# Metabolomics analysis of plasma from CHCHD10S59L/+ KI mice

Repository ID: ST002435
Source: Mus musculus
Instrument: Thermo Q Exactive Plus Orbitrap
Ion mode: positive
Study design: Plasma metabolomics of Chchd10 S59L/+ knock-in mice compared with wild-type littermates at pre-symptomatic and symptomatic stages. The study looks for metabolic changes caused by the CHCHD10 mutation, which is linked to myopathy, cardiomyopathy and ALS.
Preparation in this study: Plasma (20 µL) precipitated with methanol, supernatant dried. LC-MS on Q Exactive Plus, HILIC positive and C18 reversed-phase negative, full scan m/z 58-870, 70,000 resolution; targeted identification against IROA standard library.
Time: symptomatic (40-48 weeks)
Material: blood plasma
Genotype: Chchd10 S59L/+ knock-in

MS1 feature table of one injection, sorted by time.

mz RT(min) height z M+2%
271.166 2.54 8.5e5 1 -
258.182 2.54 2.2e6 1 -
420.235 2.54 5.8e5 1 -
220.082 2.54 4.2e5 - -
74.097 2.55 9.1e5 - -
294.156 2.55 4.6e5 - -
466.177 2.55 4.0e5 - -
144.983 2.55 3.7e5 - -
272.150 2.55 3.3e5 - -
342.141 2.56 8.9e5 1 -
241.174 2.56 6.8e5 - -
223.145 2.56 6.7e5 - -
130.050 2.56 5.1e5 - -
200.056 2.56 4.7e5 - -
221.166 2.56 4.6e5 - -
187.145 2.56 3.5e5 - -
217.083 2.57 1.3e6 - -
143.118 2.57 3.6e5 - -
186.124 2.57 3.2e5 - -
361.196 2.57 6.0e5 1 -
295.141 2.57 3.4e5 - -
61.041 2.58 1.9e6 - -
230.151 2.58 5.6e5 - -
235.093 2.58 3.6e5 - -
215.085 2.58 3.0e5 - -
271.093 2.58 1.7e6 1 -
238.094 2.58 1.5e6 1 -
395.401 2.58 7.8e5 1 -
181.053 2.58 5.1e5 - -
279.084 2.58 4.9e5 - -
311.159 2.58 3.4e5 - -
212.067 2.58 3.1e5 - -
395.255 2.59 6.9e5 1 -
103.051 2.59 6.5e5 - -
225.160 2.59 4.2e5 - -
224.079 2.60 8.4e5 - -
239.064 2.60 8.1e5 - -
257.187 2.60 4.9e5 - -
428.219 2.60 4.7e5 - -
199.181 2.60 3.1e5 - -
263.074 2.60 3.5e5 - -
273.049 2.61 1.9e6 1 7
136.062 2.61 1.2e6 - -
228.124 2.61 8.1e5 - -
256.074 2.62 5.5e5 - -
186.149 2.62 4.9e5 - -
228.135 2.62 3.4e5 - -
250.106 2.62 4.1e5 - -
312.131 2.63 3.3e5 - -
291.244 2.63 6.8e5 - -
308.198 2.64 5.4e5 - -
140.082 2.66 3.4e5 - -
255.098 2.66 2.3e6 - -
216.124 2.67 1.3e6 - -
431.238 2.67 5.0e5 1 -
405.222 2.67 4.3e5 1 -
185.093 2.67 4.0e5 - -
208.072 2.67 3.1e5 - -
74.097 2.67 2.1e6 - -
295.133 2.69 1.4e6 - -
344.229 2.69 1.3e6 1 -
269.096 2.69 7.5e5 - -
139.076 2.69 5.5e5 - -
156.102 2.70 2.0e6 - -
216.135 2.70 3.3e5 - -
314.197 2.70 3.0e5 - -
204.087 2.70 6.2e5 1 -
327.202 2.70 5.8e5 1 -
261.182 2.70 3.8e5 - -
138.055 2.70 3.7e5 - -
284.332 2.71 6.6e5 - -
146.060 2.73 1.2e6 1 -
164.090 2.75 3.5e5 - -
447.233 2.76 8.2e5 1 -
301.177 2.77 5.9e5 - -
393.222 2.77 3.3e5 - -
289.294 2.78 4.8e5 1 -
231.135 2.78 4.2e5 - -
209.103 2.79 3.5e5 - -
245.075 2.81 3.9e5 - -
223.093 2.82 1.4e6 1 -
268.151 2.82 8.7e5 - -
427.118 2.83 1.3e6 1 -
130.159 2.83 2.1e6 - -
142.078 2.83 4.3e5 - -
226.155 2.85 8.4e5 - -
530.343 2.86 7.8e5 1 -
72.045 2.86 5.0e5 - -
462.165 2.86 4.7e5 1 35
169.076 2.87 7.2e5 - -
237.106 2.87 1.9e6 - -
244.166 2.87 5.3e5 - -
387.175 2.87 3.4e5 - -
163.031 2.89 2.0e6 - -
138.995 2.89 1.3e6 - -
256.074 2.89 7.5e5 - -
141.070 2.89 3.6e5 - -
181.042 2.89 7.2e5 - -
165.028 2.89 7.2e5 1 -
128.063 2.89 4.6e5 - -
112.051 2.90 5.7e5 - -
179.026 2.90 6.2e5 - -
140.992 2.90 4.0e5 - -
142.078 2.90 6.2e5 - -
170.073 2.91 3.1e5 - -
130.159 2.91 1.4e6 - -
599.505 2.93 6.0e5 - -
281.150 2.93 6.7e5 1 -
300.122 2.94 3.6e5 - -
112.051 2.94 1.3e6 1 -
88.076 2.95 2.0e6 - -
335.160 2.97 4.2e5 - -
239.122 2.97 6.4e5 1 -
275.161 2.98 1.6e6 1 -
217.119 2.98 4.7e5 - -
221.129 2.98 3.4e5 - -
165.103 2.98 3.7e5 - -
139.051 3.00 2.1e6 1 -
112.076 3.01 6.0e5 - -
166.073 3.02 2.2e6 1 -
257.304 3.02 5.4e5 - -
389.191 3.02 5.7e5 - -
190.050 3.03 8.3e5 - -
149.101 3.03 6.4e5 - -
83.061 3.04 1.8e6 1 -
114.092 3.06 7.7e5 - -
225.069 3.06 4.0e5 - -
117.070 3.07 1.3e6 - -
412.145 3.07 1.0e6 1 -
388.255 3.07 8.1e5 - -
604.540 3.07 3.1e5 - -
179.026 3.08 7.5e5 - -
210.077 3.08 4.6e5 - -
206.045 3.08 1.2e6 - -
140.992 3.08 5.7e5 - -
228.097 3.08 5.0e5 - -
156.102 3.08 4.4e5 - -
106.087 3.09 1.8e6 - -
111.045 3.09 1.3e6 1 -
408.205 3.09 1.0e6 - -
224.056 3.09 7.1e5 - -
167.063 3.09 5.6e5 - -
236.084 3.09 4.8e5 1 -
202.108 3.09 9.4e5 - -
562.306 3.09 6.5e5 - -
149.016 3.09 3.3e5 - -
142.078 3.10 2.2e6 - -
130.050 3.10 1.8e6 1 -
138.995 3.10 1.7e6 - -
342.141 3.10 4.2e5 - -
84.045 3.10 4.0e5 - -
191.063 3.10 4.0e5 - -
208.042 3.10 3.7e5 - -
327.192 3.10 3.0e5 - -
117.070 3.10 1.5e6 - -
198.058 3.10 1.3e6 - -
116.062 3.10 1.2e6 - -
141.070 3.10 1.1e6 1 -
61.041 3.11 1.5e6 - -
211.070 3.11 8.6e5 - -
142.078 3.11 2.1e6 - -
141.010 3.11 4.2e5 - -
603.537 3.11 6.5e5 - -
204.058 3.11 3.0e5 - -
226.100 3.12 1.4e6 - -
139.031 3.12 4.1e5 - -
73.029 3.12 3.2e5 - -
228.269 3.13 6.3e5 - -
258.161 3.13 5.7e5 1 -
438.161 3.13 4.1e5 - -
312.144 3.14 7.9e5 - -
143.082 3.14 3.5e5 - -
435.396 3.14 9.3e5 - -
331.187 3.15 3.4e5 - -
166.042 3.16 1.1e6 - -
213.160 3.16 5.4e5 - -
86.061 3.16 1.7e6 - -
83.061 3.16 1.3e6 - -
195.123 3.16 4.6e5 - -
353.208 3.16 3.9e5 - -
137.096 3.17 4.2e5 - -
150.059 3.17 1.4e6 - -
74.097 3.18 1.7e6 - -
172.153 3.18 9.8e5 - -
312.120 3.18 6.0e5 - -
297.174 3.18 3.9e5 - -
86.061 3.19 1.8e6 - -
136.022 3.19 3.9e5 - -
67.055 3.19 3.1e5 - -
163.031 3.19 1.3e6 - -
153.070 3.19 3.1e5 - -
274.188 3.19 1.5e6 1 -
194.118 3.19 6.6e5 - -
152.026 3.20 1.1e6 - -
155.126 3.20 5.6e5 - -
150.128 3.20 5.6e5 - -
141.010 3.20 5.0e5 - -
238.390 3.20 3.0e5 - -
335.143 3.20 6.9e5 - -
575.505 3.20 6.2e5 1 -
181.060 3.21 2.3e6 1 -
165.010 3.21 8.3e5 - -
197.129 3.21 7.7e5 - -
347.143 3.21 5.8e5 - -
389.190 3.21 4.9e5 - -
168.039 3.21 4.4e5 - -
423.196 3.21 3.2e5 - -
191.044 3.21 3.1e5 - -
237.812 3.22 3.3e5 - -
189.047 3.23 9.5e5 - -
112.076 3.23 6.8e5 - -
238.002 3.23 1.2e6 1 32
231.134 3.23 1.0e6 - -
128.062 3.23 5.0e5 - -
165.028 3.23 4.4e5 - -
234.098 3.23 3.8e5 - -
144.066 3.23 1.4e6 - -
210.058 3.24 8.2e5 - -
242.139 3.24 4.0e5 - -
239.150 3.24 3.2e5 - -
165.047 3.24 5.7e5 - -
74.097 3.25 1.8e6 - -
180.066 3.25 9.5e5 - -
239.064 3.26 3.7e5 - -
116.062 3.26 3.5e5 - -
115.054 3.26 7.2e5 - -
106.087 3.27 1.8e6 1 -
149.024 3.27 4.8e5 - -
160.097 3.28 6.9e5 - -
244.145 3.28 5.6e5 - -
238.199 3.28 7.0e5 - -
307.129 3.28 4.4e5 - -
344.183 3.28 3.6e5 - -
303.117 3.30 1.1e6 1 -
253.119 3.31 3.2e5 - -
187.087 3.31 2.0e6 1 -
306.136 3.32 1.5e6 1 -
120.066 3.32 6.7e5 - -
256.092 3.32 5.5e5 1 -
258.207 3.32 4.9e5 - -
414.133 3.32 1.2e6 - -
402.114 3.32 5.9e5 - -
149.024 3.32 4.0e5 - -
401.121 3.32 3.9e5 - -
360.157 3.32 3.3e5 - -
254.095 3.33 1.6e6 1 -
416.129 3.34 4.0e5 - -
224.114 3.34 3.4e5 - -
151.097 3.34 3.2e5 - -
312.120 3.34 5.0e5 1 -
400.117 3.35 1.8e6 - -
83.061 3.37 1.6e6 - -
174.077 3.37 1.5e6 1 -
256.074 3.37 1.2e6 - -
258.071 3.37 4.4e5 - -
245.096 3.41 3.7e5 - -
487.180 3.41 1.4e6 1 4
367.272 3.44 6.4e5 - -
277.138 3.44 4.6e5 - -
189.103 3.44 3.5e5 - -
359.143 3.44 1.8e6 1 -
285.091 3.44 3.0e5 1 -
266.075 3.44 3.0e5 - -
205.134 3.47 1.1e6 - -
244.093 3.49 1.7e6 - -
195.077 3.49 4.6e5 1 -
471.185 3.49 6.2e5 1 -
310.258 3.50 3.4e5 - -
179.063 3.51 3.4e5 - -
309.255 3.52 1.7e6 - -
432.282 3.53 3.9e5 1 -
228.098 3.53 6.3e5 - -
225.068 3.54 3.2e5 1 -
207.058 3.54 1.1e6 - -
391.170 3.55 3.4e5 1 -
209.055 3.55 3.6e5 - -
265.130 3.56 3.2e5 - -
238.064 3.59 7.8e5 - -
270.090 3.59 4.1e5 - -
272.150 3.60 3.0e5 1 -
200.140 3.63 1.1e6 - -
140.107 3.64 4.1e5 - -
157.134 3.64 7.8e5 - -
282.155 3.65 3.6e5 1 -
253.192 3.67 3.0e5 - -
138.092 3.67 7.3e5 1 -
130.066 3.71 5.4e5 - -
330.167 3.73 1.1e6 1 -
235.108 3.73 5.0e5 - -
243.135 3.74 4.7e5 1 -
311.107 3.75 8.6e5 - -
375.225 3.75 4.7e5 1 -
213.088 3.75 3.7e5 - -
242.114 3.78 4.3e5 1 -
130.066 3.78 3.4e5 - -
365.154 3.78 9.0e5 - -
355.174 3.79 4.0e5 - -
273.145 3.79 3.1e5 - -
201.984 3.80 6.1e5 - -
136.049 3.83 3.7e5 - -
160.108 3.83 3.7e5 - -
86.072 3.84 3.9e5 - -
419.257 3.84 3.3e5 - -
177.103 3.85 4.6e5 - -
115.064 3.85 1.9e6 - -
418.254 3.86 9.2e5 - -
205.098 3.86 6.0e5 - -
74.061 3.87 7.0e5 - -
367.155 3.88 3.1e5 - -
377.154 3.90 6.1e5 1 -
152.107 3.90 3.1e5 - -
61.041 3.91 1.0e6 - -
125.015 3.91 4.4e5 - -
114.092 3.92 5.9e5 - -
114.055 3.93 3.5e5 - -
155.155 3.94 2.3e6 1 -
273.106 3.94 1.7e6 1 5
74.061 3.94 7.8e5 - -
125.015 3.94 4.9e5 - -
236.084 3.94 3.8e5 1 40
217.119 3.94 8.4e5 1 -
177.047 3.94 7.6e5 - -
448.244 3.94 4.0e5 - -
223.053 3.94 3.5e5 - -
205.042 3.95 7.6e5 1 32
72.082 3.95 5.2e5 - -
462.244 3.95 5.0e5 - -
244.191 3.95 3.6e5 1 -
163.031 3.96 4.8e5 - -
114.092 3.96 6.0e5 - -
112.076 3.98 5.6e5 - -
342.140 3.98 7.4e5 - -
364.122 3.98 3.9e5 - -
130.160 3.99 5.3e5 - -
576.322 3.99 3.3e5 1 -
70.066 4.00 5.3e5 - -
311.197 4.02 2.1e6 1 2
61.041 4.03 1.0e6 - -
353.208 4.03 4.5e5 - -
114.092 4.04 5.7e5 - -
173.093 4.04 3.6e5 - -
256.110 4.05 3.6e5 1 36
202.098 4.05 5.7e5 - -
203.103 4.05 3.2e5 - -
114.092 4.06 5.4e5 - -
114.092 4.07 5.5e5 - -
222.098 4.10 3.7e5 - -
86.061 4.11 5.9e5 - -
184.064 4.11 4.7e5 - -
402.214 4.13 2.0e6 - -
175.072 4.14 3.7e5 - -
160.061 4.14 3.1e5 - -
403.217 4.15 4.3e5 - -
239.176 4.15 1.2e6 - -
360.147 4.17 5.9e5 - -
351.138 4.19 4.1e5 1 -
258.171 4.21 1.7e6 1 -
269.096 4.21 3.3e5 - -
114.067 4.23 9.9e5 - -
86.061 4.23 1.1e6 - -
276.099 4.24 5.5e5 1 -
130.050 4.27 9.8e5 1 -
172.061 4.27 5.4e5 1 -
211.069 4.28 4.5e5 1 -
126.067 4.28 3.2e5 - -
84.045 4.28 3.2e5 - -
576.322 4.28 4.2e5 1 31
267.207 4.29 4.4e5 - -
435.252 4.29 5.7e5 - -
434.249 4.31 2.1e6 - -
195.058 4.31 5.5e5 - -
125.016 4.31 3.7e5 - -
430.128 4.32 7.2e5 1 32
136.112 4.32 5.7e5 - -
114.092 4.34 5.5e5 - -
197.054 4.35 6.6e5 1 -
175.072 4.35 6.1e5 - -
112.076 4.37 5.5e5 1 -
338.170 4.39 3.3e5 - -
316.188 4.39 1.7e6 1 2
252.079 4.39 1.4e6 1 35
114.067 4.39 1.3e6 - -
342.141 4.39 8.2e5 - -
364.123 4.39 6.8e5 - -
221.111 4.43 3.4e5 - -
300.291 4.43 3.2e5 - -
321.218 4.44 5.8e5 1 -
114.092 4.44 5.5e5 - -
432.233 4.48 8.7e5 1 -
243.171 4.49 3.4e5 1 -
328.243 4.51 3.2e5 - -
323.165 4.52 6.3e5 - -
342.141 4.55 7.5e5 - -
364.122 4.55 4.6e5 - -
112.076 4.56 5.2e5 - -
337.123 4.56 4.4e5 1 -
420.233 4.59 1.0e6 - -
114.067 4.60 5.4e5 - -
112.076 4.60 5.1e5 - -
173.071 4.61 3.5e5 - -
